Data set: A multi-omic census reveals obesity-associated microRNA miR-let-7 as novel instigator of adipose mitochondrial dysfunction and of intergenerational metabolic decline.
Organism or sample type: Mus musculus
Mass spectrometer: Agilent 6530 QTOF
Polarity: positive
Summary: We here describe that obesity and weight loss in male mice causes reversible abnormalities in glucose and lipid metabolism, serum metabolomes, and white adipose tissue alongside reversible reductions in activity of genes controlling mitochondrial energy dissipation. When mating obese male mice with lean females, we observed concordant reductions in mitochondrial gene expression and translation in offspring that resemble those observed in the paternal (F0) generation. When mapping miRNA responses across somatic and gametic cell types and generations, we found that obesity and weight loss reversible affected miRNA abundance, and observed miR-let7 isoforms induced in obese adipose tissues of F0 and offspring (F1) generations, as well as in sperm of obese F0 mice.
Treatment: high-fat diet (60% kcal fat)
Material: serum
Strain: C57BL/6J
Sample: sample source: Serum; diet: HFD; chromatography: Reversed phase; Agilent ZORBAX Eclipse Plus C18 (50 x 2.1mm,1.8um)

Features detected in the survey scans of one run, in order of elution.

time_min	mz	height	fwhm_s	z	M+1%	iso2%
3.38	367.151	1.9e3	3	1	22	-
3.38	142.053	7.1e2	4	-	-	-
3.39	146.077	1.4e3	5	-	-	-
3.39	159.969	1.2e3	7	-	-	-
3.39	139.052	7.6e2	3	-	-	-
3.40	122.963	1.6e3	11	-	-	-
3.40	179.990	3.1e3	17	-	-	-
3.40	173.077	1.2e3	11	-	-	-
3.40	102.127	9.0e2	11	-	-	-
3.40	203.053	8.4e2	5	-	-	-
3.40	96.959	7.4e2	4	-	-	-
3.41	195.994	1.2e3	18	-	-	-
3.41	130.043	8.9e2	4	-	-	-
3.41	140.966	8.0e2	3	-	-	-
3.41	194.118	2.4e3	8	-	-	-
3.41	142.961	1.1e3	4	-	-	-
3.42	101.080	1.3e3	3	-	-	-
3.42	195.122	6.9e2	4	-	-	-
3.42	100.157	9.6e2	7	-	-	-
3.43	154.967	1.5e3	11	-	-	-
3.43	72.938	8.4e2	3	-	-	-
3.43	419.317	7.9e2	5	-	-	-
3.43	441.297	7.5e2	3	-	-	-
3.43	182.079	7.4e2	2	-	-	-
3.44	505.224	3.6e3	3	1	18	-
3.44	108.961	7.8e2	4	-	-	-
3.44	183.985	9.7e2	7	-	-	-
3.46	266.011	3.6e3	3	-	-	-
3.46	378.133	2.7e3	2	1	15	-
3.46	369.116	1.4e3	2	-	-	-
3.46	79.055	1.3e3	3	-	-	-
3.46	119.075	9.2e2	2	-	-	-
3.46	549.156	6.9e2	2	-	-	-
3.46	188.069	4.0e3	2	-	-	-
3.46	385.085	2.9e3	2	1	31	-
3.46	550.163	2.8e3	2	1	41	13
3.46	534.190	2.0e3	2	-	-	-
3.46	572.145	1.8e3	2	1	38	-
3.46	250.040	1.6e3	1	-	-	-
3.46	132.053	1.5e3	4	-	-	-
3.46	520.205	1.3e3	2	1	42	-
3.46	407.065	1.1e3	2	-	-	-
3.46	685.277	1.0e3	2	1	43	-
3.46	421.062	8.3e2	3	-	-	-
3.47	210.050	2.4e3	2	-	-	-
3.47	594.130	9.7e2	3	1	42	-
3.47	397.113	8.0e2	1	-	-	-
3.47	556.175	7.8e2	3	-	-	-
3.47	781.189	7.3e2	2	-	-	-
3.47	694.130	6.8e2	3	-	-	-
3.47	181.989	7.0e2	4	-	-	-
3.47	401.134	7.0e2	2	-	-	-
3.50	68.994	1.1e3	7	-	-	-
3.50	159.004	1.1e3	3	-	-	-
3.51	159.971	9.3e2	3	-	-	-
3.51	180.991	7.7e2	5	-	-	-
3.52	194.118	2.4e3	4	-	-	-
3.52	102.127	9.2e2	14	-	-	-
3.52	321.059	8.9e2	2	-	-	-
3.52	156.046	1.2e3	2	-	-	-
3.52	263.078	1.0e3	6	-	-	-
3.52	159.968	8.7e2	12	-	-	-
3.53	178.123	3.0e3	5	-	-	-
3.53	305.088	1.9e3	4	-	-	-
3.53	224.128	1.1e3	5	-	-	-
3.53	217.102	9.7e2	4	-	-	-
3.53	197.996	7.5e2	3	-	-	-
3.54	154.970	1.1e3	4	-	-	-
3.54	184.986	9.6e2	16	-	-	-
3.54	195.121	7.5e2	1	-	-	-
3.54	924.014	2.1e3	112	-	-	-
3.54	241.027	1.9e3	3	-	-	-
3.54	140.962	8.0e2	2	-	-	-
3.55	128.069	1.3e3	3	-	-	-
3.55	71.050	1.1e3	3	-	-	-
3.55	487.738	3.4e3	2	2	59	-
3.55	243.098	2.1e3	2	-	-	-
3.55	974.467	9.7e2	1	-	-	-
3.55	878.356	8.0e2	1	-	-	-
3.55	342.204	7.6e2	2	-	-	-
3.55	681.183	7.0e2	1	-	-	-
3.55	186.076	6.8e2	3	-	-	-
3.56	418.694	4.0e3	2	2	32	-
3.56	417.702	3.4e3	2	2	45	-
3.56	425.684	3.3e3	2	-	-	-
3.56	373.035	3.2e3	2	-	-	-
3.56	866.332	1.7e3	2	1	60	-
3.56	856.374	1.6e3	2	-	-	-
3.56	555.279	1.6e3	2	-	-	-
3.56	850.363	1.5e3	2	1	62	-
3.56	433.171	1.5e3	2	-	-	-
3.56	117.056	1.3e3	3	-	-	-
3.56	284.127	1.3e3	2	-	-	-
3.56	99.045	1.1e3	3	-	-	-
3.56	81.034	8.4e2	2	-	-	-
3.56	258.146	8.4e2	2	-	-	-
3.56	431.171	7.5e2	2	-	-	-
3.56	888.315	7.4e2	1	-	-	-
3.56	265.079	2.9e3	3	-	-	-
3.56	537.265	1.3e3	2	-	-	-
3.56	161.541	7.6e2	2	-	-	-
3.57	108.081	9.2e2	4	-	-	-
3.57	419.315	8.9e2	6	-	-	-
3.57	350.121	6.7e2	4	-	-	-
3.58	370.165	1.2e3	3	-	-	-
3.59	333.096	3.9e3	2	-	-	-
3.59	136.050	2.3e3	13	-	-	-
3.59	355.076	1.9e3	2	-	-	-
3.59	109.076	9.0e2	12	-	-	-
3.59	82.023	8.2e2	6	-	-	-
3.59	130.047	8.1e2	5	-	-	-
3.59	263.078	1.2e3	10	-	-	-
3.60	116.071	2.0e3	5	-	-	-
3.60	176.093	1.6e3	2	-	-	-
3.60	207.985	1.0e3	4	-	-	-
3.60	124.086	9.7e2	6	-	-	-
3.60	351.993	8.0e2	2	-	-	-
3.60	276.008	7.9e2	3	-	-	-
3.60	140.965	6.9e2	4	-	-	-
3.60	186.073	6.8e2	3	-	-	-
3.60	201.995	1.6e3	2	-	-	-
3.60	310.129	1.6e3	8	-	-	-
3.60	345.988	1.3e3	2	-	-	-
3.60	185.037	8.3e2	4	-	-	-
3.61	144.033	1.0e3	2	-	-	-
3.61	181.989	8.2e2	3	-	-	-
3.61	194.004	7.3e2	2	-	-	-
3.61	96.961	6.8e2	5	-	-	-
3.61	151.036	1.1e3	10	-	-	-
3.62	173.078	2.0e3	7	-	-	-
3.62	98.984	1.2e3	30	-	-	-
3.62	149.987	7.7e2	11	-	-	-
3.62	145.048	1.8e3	15	-	-	-
3.62	221.093	1.8e3	9	-	-	-
3.62	152.028	7.4e2	5	-	-	-
3.63	224.127	1.1e3	5	-	-	-
3.63	96.962	6.9e2	3	-	-	-
3.64	219.135	2.9e3	2	-	-	-
3.64	388.209	2.4e3	2	-	-	-
3.64	226.127	1.7e3	1	-	-	-
3.64	154.972	9.1e2	4	-	-	-
3.64	208.127	8.9e2	2	-	-	-
3.64	262.162	7.4e2	4	-	-	-
3.65	191.090	2.2e3	3	-	-	-
3.65	230.097	1.3e3	3	-	-	-
3.65	407.105	2.0e3	2	-	-	-
3.65	197.997	9.8e2	6	-	-	-
3.65	88.511	7.5e2	3	-	-	-
3.66	275.077	1.3e3	2	-	-	-
3.66	139.963	1.1e3	12	-	-	-
3.66	207.989	8.4e2	2	-	-	-
3.66	156.044	1.6e3	7	-	-	-
3.66	123.059	1.1e3	9	-	-	-
3.66	131.929	8.2e2	13	-	-	-
3.66	42.034	7.0e2	26	-	-	-
3.67	312.126	3.9e3	3	1	26	-
3.67	154.968	1.4e3	13	-	-	-
3.67	182.081	1.1e3	3	-	-	-
3.67	103.043	9.3e2	5	-	-	-
3.67	393.138	9.0e2	3	-	-	-
3.67	200.995	7.0e2	2	-	-	-
3.67	261.093	7.3e2	2	-	-	-
3.67	143.959	6.8e2	3	-	-	-
3.68	272.111	3.8e3	3	-	-	-
3.68	225.073	2.1e3	2	-	-	-
3.68	179.090	1.0e3	2	-	-	-
3.68	116.072	1.4e3	3	-	-	-
3.68	959.962	8.5e2	14	-	-	-
3.68	127.039	7.6e2	8	-	-	-
3.69	229.069	2.2e3	2	-	-	-
3.69	167.013	1.3e3	29	-	-	-
3.69	261.144	1.1e3	2	-	-	-
3.69	330.017	8.0e2	2	-	-	-
3.70	230.139	1.6e3	2	-	-	-
3.70	202.144	1.4e3	1	-	-	-
3.70	208.135	8.3e2	2	-	-	-
3.70	234.095	8.1e2	3	-	-	-
3.70	132.002	7.4e2	5	-	-	-
3.70	460.194	2.0e3	2	-	-	-
3.70	159.002	1.1e3	4	-	-	-
3.70	113.963	7.3e2	15	-	-	-
3.71	436.195	1.1e3	1	-	-	-
3.71	184.988	7.5e2	5	-	-	-
3.71	180.990	7.4e2	14	-	-	-
3.71	260.160	1.4e3	2	-	-	-
3.71	186.076	7.6e2	6	-	-	-
3.72	318.162	1.7e3	2	-	-	-
3.72	359.191	1.5e3	3	-	-	-
3.72	280.139	3.8e3	1	-	-	-
3.73	158.962	3.2e3	18	-	-	-
3.73	178.053	3.0e3	2	-	-	-
3.73	110.012	1.1e3	19	-	-	-
3.73	463.252	9.0e2	1	-	-	-
3.73	216.087	1.4e3	2	-	-	-
3.73	119.018	1.0e3	2	-	-	-
3.74	122.964	1.7e3	28	-	-	-
3.74	177.111	1.6e3	2	-	-	-
3.74	294.182	1.4e3	2	-	-	-
3.74	133.087	3.3e3	2	1	18	-
3.74	89.060	3.0e3	2	-	-	-
3.74	279.076	2.1e3	2	-	-	-
3.74	240.178	1.4e3	2	-	-	-
3.74	125.025	1.1e3	1	-	-	-
3.74	142.058	9.1e2	4	-	-	-
3.75	203.139	3.1e3	2	-	-	-
3.75	151.095	1.1e3	16	-	-	-
3.75	150.049	9.5e2	2	-	-	-
3.75	45.034	8.9e2	2	-	-	-
3.76	258.069	1.6e3	1	-	-	-
3.76	315.063	1.4e3	2	-	-	-
3.76	227.128	1.3e3	2	-	-	-
3.76	243.106	8.7e2	2	-	-	-
3.76	447.181	1.9e3	1	-	-	-
3.77	713.217	3.7e3	1	-	-	-
3.77	191.091	3.2e3	2	-	-	-
3.77	484.755	2.9e3	2	2	67	-
3.77	103.039	1.6e3	3	-	-	-
3.77	293.054	1.5e3	2	-	-	-
3.77	189.123	1.5e3	2	-	-	-
3.77	263.021	1.3e3	2	-	-	-
3.77	124.028	1.3e3	2	-	-	-
3.77	87.045	1.1e3	1	-	-	-
3.77	619.117	1.6e3	1	-	-	-
3.77	376.166	1.1e3	2	-	-	-
3.77	472.176	8.1e2	2	-	-	-
3.77	249.055	7.4e2	2	-	-	-
3.78	417.060	2.3e3	2	-	-	-
3.78	195.994	1.2e3	12	-	-	-
3.78	159.970	8.1e2	4	-	-	-
3.78	451.131	3.4e3	2	-	-	-
3.78	229.152	1.8e3	2	-	-	-
3.78	269.041	1.8e3	3	-	-	-
3.78	159.967	9.2e2	14	-	-	-
3.78	186.076	7.0e2	8	-	-	-
3.79	601.298	3.9e3	2	2	60	-
3.79	223.989	1.2e3	34	-	-	-
3.79	228.135	7.4e2	4	-	-	-
3.80	532.261	4.0e3	2	2	39	-
3.80	539.249	3.2e3	2	2	53	-
3.80	362.176	3.1e3	3	-	-	-
3.80	356.227	2.7e3	2	-	-	-
3.80	355.172	2.5e3	2	-	-	-
3.80	359.834	2.2e3	3	-	-	-
3.80	347.185	1.4e3	2	3	56	-
3.80	546.734	1.2e3	1	-	-	-
3.80	378.207	7.7e2	2	-	-	-
3.80	812.412	7.6e2	2	-	-	-
3.80	550.239	7.3e2	2	-	-	-
3.81	542.257	1.7e3	2	1	35	-
3.81	399.105	1.6e3	2	-	-	-
3.81	558.228	1.1e3	1	2	65	-
3.81	200.142	1.1e3	2	-	-	-
3.81	429.151	9.2e2	3	-	-	-
3.81	277.126	4.2e3	4	-	-	-
3.81	312.680	1.9e3	2	-	-	-
3.81	247.135	1.5e3	1	-	-	-
3.81	272.172	1.2e3	2	-	-	-
3.81	355.098	9.7e2	2	-	-	-
3.81	378.137	7.5e2	2	-	-	-
3.81	624.349	7.3e2	2	-	-	-
3.82	261.142	1.1e3	2	-	-	-
3.82	108.961	7.3e2	11	-	-	-
3.82	480.219	1.3e3	1	-	-	-
3.82	207.984	7.8e2	8	-	-	-
3.83	279.134	3.2e3	2	1	28	-
3.83	405.198	2.2e3	2	-	-	-
3.83	436.212	1.1e3	2	-	-	-
3.83	102.079	7.8e2	8	-	-	-
3.83	140.068	4.2e3	3	-	-	-
3.83	224.128	1.1e3	3	-	-	-
3.83	149.986	8.6e2	11	-	-	-
3.84	106.086	2.5e3	5	-	-	-
3.84	136.050	1.8e3	4	-	-	-
3.84	182.082	9.9e2	2	-	-	-
3.84	194.123	9.7e2	4	-	-	-
3.84	544.775	6.8e2	1	-	-	-
3.84	90.009	1.3e3	2	-	-	-
3.84	194.118	1.2e3	2	-	-	-
3.84	115.085	7.5e2	5	-	-	-
3.86	433.250	2.0e3	2	2	59	-
3.86	229.155	9.5e2	3	-	-	-
3.86	173.080	2.3e3	2	-	-	-
3.86	68.994	9.5e2	14	-	-	-
3.87	254.137	3.3e3	5	-	-	-
3.87	124.087	7.7e2	5	-	-	-
3.87	201.074	1.5e3	1	-	-	-
3.87	184.983	9.3e2	6	-	-	-
3.87	142.964	9.0e2	2	-	-	-
3.87	218.110	7.4e2	4	-	-	-
3.88	157.083	2.7e3	2	-	-	-
3.88	199.143	2.4e3	8	-	-	-
3.88	81.938	1.3e3	31	-	-	-
3.88	151.033	8.6e2	5	-	-	-
3.88	96.962	7.0e2	8	-	-	-
3.88	495.156	2.9e3	3	1	22	-
3.88	172.956	1.2e3	10	-	-	-
3.89	139.965	7.3e2	9	-	-	-
3.89	677.856	8.5e2	1	-	-	-
3.89	305.127	8.1e2	4	-	-	-
3.89	147.075	6.7e2	8	-	-	-
3.90	186.074	6.9e2	3	-	-	-
3.90	200.996	6.8e2	3	-	-	-
3.90	445.119	4.0e3	2	1	16	-
3.90	146.117	3.6e3	2	-	-	-
3.90	461.088	1.7e3	1	-	-	-
3.90	145.047	1.4e3	9	-	-	-
3.90	327.105	1.2e3	2	-	-	-
3.90	1041.434	1.1e3	2	-	-	-
3.90	419.314	8.1e2	26	-	-	-
3.90	183.095	6.9e2	5	-	-	-
3.91	316.136	3.4e3	3	-	-	-
3.91	136.049	2.5e3	3	-	-	-
3.91	400.254	1.3e3	2	-	-	-
3.91	467.104	7.9e2	2	-	-	-
3.92	167.011	1.3e3	4	-	-	-
3.92	229.156	1.3e3	2	-	-	-
3.92	88.510	7.7e2	12	-	-	-
3.92	384.222	2.7e3	2	-	-	-
3.92	406.207	1.5e3	2	-	-	-
3.92	198.000	7.3e2	3	-	-	-
3.92	225.113	7.2e2	3	-	-	-
3.93	235.117	1.8e3	2	-	-	-
3.93	171.112	1.5e3	2	-	-	-
3.93	90.508	1.3e3	17	-	-	-
3.93	389.133	1.3e3	2	-	-	-
3.93	60.045	1.2e3	3	-	-	-
3.93	140.963	7.1e2	19	-	-	-
3.93	231.170	4.1e3	2	-	-	-
3.93	298.097	2.6e3	2	-	-	-
3.93	318.152	2.6e3	2	-	-	-
3.93	280.130	2.5e3	2	-	-	-
3.93	165.112	8.8e2	1	-	-	-
3.94	421.147	3.8e3	2	-	-	-
3.94	304.175	2.7e3	2	-	-	-
3.94	349.143	1.9e3	3	-	-	-
3.94	194.117	7.5e2	7	-	-	-
3.95	323.101	2.0e3	2	-	-	-
3.95	142.962	6.8e2	10	-	-	-
3.95	133.086	3.7e3	4	-	-	-
3.95	240.275	1.9e3	2	-	-	-
3.95	139.051	1.8e3	2	-	-	-
3.95	177.113	1.8e3	2	-	-	-
3.95	151.035	8.0e2	11	-	-	-
3.96	89.060	2.2e3	3	-	-	-
3.96	710.075	8.7e2	3	-	-	-
3.96	709.939	8.5e2	3	-	-	-
3.97	407.176	1.9e3	3	-	-	-
3.97	284.204	1.5e3	2	-	-	-
3.97	129.055	1.2e3	3	-	-	-
3.97	828.090	9.0e2	2	-	-	-
3.97	710.217	7.7e2	2	-	-	-
3.97	223.117	2.7e3	2	1	25	-
3.97	321.151	2.6e3	4	-	-	-
3.97	242.012	1.4e3	2	-	-	-
3.97	167.013	1.2e3	4	-	-	-
3.97	539.184	1.1e3	2	-	-	-
3.97	116.073	9.9e2	3	-	-	-
3.97	100.184	8.7e2	2	-	-	-
3.97	243.084	6.8e2	2	-	-	-
3.98	413.140	2.2e3	2	-	-	-
3.98	316.197	1.7e3	3	-	-	-
3.98	263.076	1.1e3	5	-	-	-
3.98	585.794	3.6e3	2	2	69	-
3.98	235.118	1.7e3	2	-	-	-
3.98	313.067	1.3e3	2	-	-	-
3.99	527.592	3.6e3	2	3	83	-
3.99	298.182	7.6e2	2	-	-	-
3.99	790.881	3.4e3	2	2	101	-
3.99	786.159	1.3e3	2	1	53	-
3.99	307.127	1.1e3	2	-	-	-
3.99	150.526	1.0e3	2	-	-	-
4.00	443.239	4.2e3	2	-	-	-
4.00	305.023	3.3e3	1	-	-	-
4.00	651.221	2.1e3	1	-	-	-
4.00	637.236	2.0e3	1	-	-	-
4.00	842.329	1.7e3	1	-	-	-
4.00	232.153	1.5e3	3	-	-	-
4.00	655.280	1.4e3	1	-	-	-
4.00	447.134	1.4e3	2	-	-	-
4.00	666.196	1.1e3	1	-	-	-
4.00	870.272	9.9e2	1	-	-	-
4.00	790.442	9.5e2	2	-	-	-
4.00	77.039	8.0e2	2	-	-	-
4.00	142.539	7.2e2	1	-	-	-
4.00	203.088	7.2e2	7	-	-	-
4.00	300.040	7.0e2	1	-	-	-
4.00	740.858	2.4e3	2	-	-	-
4.00	505.113	1.1e3	2	-	-	-
4.00	1006.908	1.1e3	1	2	70	-
4.00	741.359	1.1e3	2	-	-	-
4.00	221.097	8.3e2	3	-	-	-
4.00	551.157	7.2e2	1	-	-	-
4.01	493.908	2.2e3	2	3	83	-
4.01	1012.945	1.5e3	1	2	66	-
4.01	990.939	6.9e2	1	1	97	-
4.02	917.893	3.5e3	3	2	84	-
4.02	428.248	1.3e3	2	-	-	-
4.02	461.241	1.1e3	3	-	-	-
4.02	924.886	7.5e2	1	-	-	-
4.02	450.218	3.3e3	2	-	-	-
